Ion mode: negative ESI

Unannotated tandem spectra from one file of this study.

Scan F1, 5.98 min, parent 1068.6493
1068.649/100

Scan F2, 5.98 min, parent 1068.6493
202.079/7;210.161/7;228.172/8;297.222/13;339.234/8;341.214/62;383.223/100;415.249/33;483.355/9;608.403/30

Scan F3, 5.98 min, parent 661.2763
78.959/17;152.996/32;171.006/27;433.236/10;661.275/100

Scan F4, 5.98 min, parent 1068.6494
339.234/6;341.217/32;383.223/100;384.226/5;415.249/69;459.239/9;483.355/9;608.403/90;609.406/7;1068.650/17

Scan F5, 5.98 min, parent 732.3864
79.957/18;94.981/17;122.976/100;202.079/5

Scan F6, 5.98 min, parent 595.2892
595.289/100

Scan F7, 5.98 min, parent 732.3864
181.072/16;202.079/14;476.278/12;564.331/20;595.289/41;596.293/13;644.380/12;654.409/27;671.399/100;672.402/38

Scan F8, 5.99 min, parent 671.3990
608.402/7;609.405/2;644.380/17;645.383/6;646.378/5;647.380/2;654.409/46;655.412/18;656.414/4;671.399/100

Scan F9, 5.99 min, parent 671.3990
152.996/9;193.135/12;202.079/32;210.161/15;228.171/17;255.233/15;267.181/9;341.219/38;483.355/27;608.403/100

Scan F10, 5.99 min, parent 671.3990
202.079/100;341.217/26;608.402/54

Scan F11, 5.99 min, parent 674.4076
595.289/22;596.293/7;608.402/7;644.380/17;645.383/6;646.378/5;654.409/46;655.412/18;671.399/100;672.402/36

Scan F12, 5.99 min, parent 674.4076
202.079/100;611.410/47

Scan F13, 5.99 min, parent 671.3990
152.996/1;202.079/2;255.233/2;323.210/1;341.219/4;391.226/1;483.355/2;608.403/12;609.405/1;671.398/100

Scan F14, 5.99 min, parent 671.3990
671.389/100

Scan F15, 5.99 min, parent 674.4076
74.935/5;202.079/11;611.412/11;674.406/100

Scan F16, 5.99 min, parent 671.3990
202.079/5;255.233/1;323.210/1;341.219/5;483.356/2;608.403/14;609.405/1;671.398/100

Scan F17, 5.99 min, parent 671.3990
202.079/10;608.403/14;671.398/100

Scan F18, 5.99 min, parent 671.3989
168.862/1;202.079/12;203.082/2;323.209/1;341.219/6;410.241/1;483.355/2;608.403/16;609.411/1;671.399/100

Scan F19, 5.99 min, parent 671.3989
202.079/2;341.219/6;483.355/3;608.403/15;671.399/100

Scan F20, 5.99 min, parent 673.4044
181.072/11;202.079/10;564.331/34;565.334/10;595.289/19;644.380/16;654.409/49;655.412/19;671.399/100;673.404/8

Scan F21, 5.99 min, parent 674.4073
202.079/16;611.410/12;674.406/100

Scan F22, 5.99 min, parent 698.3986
608.402/7;644.380/17;645.383/6;646.378/5;654.409/46;655.412/18;671.399/100;672.402/36;673.404/8;698.399/6

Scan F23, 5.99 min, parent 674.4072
202.079/11;611.411/10;674.406/100

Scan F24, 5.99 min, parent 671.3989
202.079/100;203.083/18;210.162/8;228.172/11;285.191/6;323.210/7;341.218/26;483.357/13;608.403/45;671.396/14

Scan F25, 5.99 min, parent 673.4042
202.079/100;610.410/80

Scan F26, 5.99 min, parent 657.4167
202.079/56;210.161/25;228.172/25;229.175/23;341.219/29;342.222/45;343.224/37;611.411/100

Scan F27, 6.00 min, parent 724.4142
115.004/100;202.079/5;724.411/2

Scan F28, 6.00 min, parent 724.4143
115.004/100;202.079/7

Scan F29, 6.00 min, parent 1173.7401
129.067/10;193.135/17;210.161/20;228.172/26;267.183/11;323.209/13;341.219/23;483.355/13;608.403/100;609.406/10

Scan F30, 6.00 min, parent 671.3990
202.079/6;255.232/1;323.209/1;341.219/5;483.355/2;608.403/14;671.397/100

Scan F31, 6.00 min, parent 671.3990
202.079/11;203.081/2;341.219/5;483.354/2;608.403/14;671.398/100

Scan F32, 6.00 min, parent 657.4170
654.409/100;655.412/37

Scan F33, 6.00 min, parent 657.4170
202.079/11;341.219/11;342.222/17;343.225/16;344.227/8;485.362/5;486.363/7;609.405/12;610.409/17;611.411/100

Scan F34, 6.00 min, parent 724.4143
115.004/100;202.079/12

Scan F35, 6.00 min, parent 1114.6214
1114.621/100

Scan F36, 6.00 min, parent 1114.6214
152.996/10;241.012/8;279.233/18;315.049/4;595.290/100;596.292/6;1114.622/5

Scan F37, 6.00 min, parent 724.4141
115.004/100;202.079/4

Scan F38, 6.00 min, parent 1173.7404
279.233/3;323.209/6;341.219/28;410.240/3;483.355/6;504.309/3;564.329/3;608.403/100;609.405/10;654.408/14

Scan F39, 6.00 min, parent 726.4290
608.402/14;609.405/5;644.380/9;654.409/94;655.412/35;656.414/8;671.399/100;672.402/35;673.404/9;698.398/4

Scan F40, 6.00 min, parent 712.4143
608.402/15;609.405/5;654.409/100;655.412/37;656.414/9;698.398/4

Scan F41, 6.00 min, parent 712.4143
103.004/100;202.079/8;608.403/9;712.413/11

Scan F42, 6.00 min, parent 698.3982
88.988/50;115.051/5;202.079/7;228.172/7;327.204/15;484.277/100;485.280/5;608.404/6;652.429/51;698.396/10

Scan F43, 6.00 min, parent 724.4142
608.402/14;609.405/5;644.380/9;654.409/94;655.412/35;656.414/8;671.399/100;672.402/35;673.404/9;698.398/4

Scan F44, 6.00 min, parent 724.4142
115.004/100;202.079/3

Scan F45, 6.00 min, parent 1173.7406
526.315/32;712.414/21;713.417/12;1173.741/100

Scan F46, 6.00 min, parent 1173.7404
279.233/3;323.209/6;341.219/30;410.241/3;483.355/6;504.309/3;564.330/3;608.403/100;609.405/8;654.408/12

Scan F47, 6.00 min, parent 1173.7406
279.233/3;323.209/7;341.219/31;410.241/3;483.355/7;504.310/3;564.330/3;608.404/100;609.406/9;654.409/12

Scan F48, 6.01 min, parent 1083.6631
242.079/2;279.233/87;280.236/4;504.309/94;505.316/5;564.330/100;565.333/6;1023.640/3;1083.662/14

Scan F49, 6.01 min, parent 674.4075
202.079/11;611.411/9;674.405/100

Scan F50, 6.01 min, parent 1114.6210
152.996/37;202.079/3;241.012/20;279.233/43;315.049/2;504.872/7;595.289/100;596.292/7

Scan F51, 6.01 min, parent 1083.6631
564.331/100;565.334/30;566.337/6;581.321/6;1083.663/9

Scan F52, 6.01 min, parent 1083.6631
242.079/3;279.233/92;280.236/4;504.309/95;505.318/5;564.330/100;565.334/6;1023.642/3;1083.662/12

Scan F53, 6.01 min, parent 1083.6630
152.996/2;202.079/3;242.080/2;279.233/96;280.236/4;504.310/100;505.317/6;564.331/16

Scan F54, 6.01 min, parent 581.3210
61.988/100;202.079/4;279.233/2;504.310/2

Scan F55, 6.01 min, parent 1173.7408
129.067/9;193.135/16;210.161/18;228.172/23;267.183/10;285.193/9;323.209/13;341.219/22;483.355/13;608.403/100

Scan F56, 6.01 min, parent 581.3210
61.988/100;202.079/9;279.233/4;504.309/4;581.321/64

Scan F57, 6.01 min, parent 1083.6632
242.080/2;279.233/91;280.236/4;504.309/91;505.316/6;564.330/100;565.334/7;1023.640/3;1083.663/13

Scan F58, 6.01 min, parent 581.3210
61.988/100;202.079/4;279.233/4;504.310/5;581.321/70

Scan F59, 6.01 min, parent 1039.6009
150.980/2;152.996/100;171.007/2;202.079/2;279.233/4;433.236/31;520.268/55;521.272/3

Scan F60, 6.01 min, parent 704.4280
202.079/100;485.281/81
